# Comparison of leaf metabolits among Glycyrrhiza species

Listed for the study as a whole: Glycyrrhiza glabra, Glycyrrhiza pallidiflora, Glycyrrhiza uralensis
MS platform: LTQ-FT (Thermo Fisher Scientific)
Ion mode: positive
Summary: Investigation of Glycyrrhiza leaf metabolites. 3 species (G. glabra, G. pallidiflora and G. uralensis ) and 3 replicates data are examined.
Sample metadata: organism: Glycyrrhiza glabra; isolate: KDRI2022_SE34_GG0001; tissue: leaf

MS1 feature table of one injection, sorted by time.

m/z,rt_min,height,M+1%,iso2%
686.369,44.31,2.6e4,-,-
431.314,44.33,1.2e5,-,-
376.038,44.33,1.1e5,-,-
477.225,44.33,7.0e4,26,-
472.270,44.33,6.7e4,32,-
919.468,44.33,2.7e4,84,-
323.128,44.35,8.8e4,26,-
446.202,44.35,3.2e4,-,-
440.243,44.37,6.4e4,45,10
285.076,44.37,2.9e4,-,-
283.058,44.39,3.3e4,-,-
440.244,44.42,8.9e4,32,7
463.173,44.42,6.8e4,24,-
283.055,44.42,4.5e4,21,-
389.215,44.42,2.9e4,-,-
423.205,44.42,2.9e4,-,-
763.425,44.44,1.1e5,-,-
758.470,44.44,7.0e4,-,-
505.220,44.44,4.3e4,-,-
393.167,44.44,3.6e4,-,-
425.196,44.44,2.5e4,-,-
467.206,44.48,4.0e4,-,-
561.379,44.48,3.7e4,26,-
779.405,44.48,2.7e4,25,-
371.186,44.51,1.1e5,24,-
758.391,44.51,8.3e4,71,-
388.202,44.51,6.3e4,16,-
723.433,44.51,2.5e4,59,-
774.465,44.53,9.8e4,46,-
764.429,44.53,5.8e4,19,-
467.207,44.53,5.4e4,-,-
759.473,44.53,3.7e4,-,-
315.123,44.53,3.7e4,-,-
767.344,44.53,3.0e4,61,-
637.280,44.53,2.8e4,34,-
763.347,44.53,2.8e4,-,-
779.420,44.55,1.0e5,38,-
385.129,44.55,9.8e4,-,-
308.001,44.55,6.0e4,-,-
1007.557,44.55,5.1e4,60,24
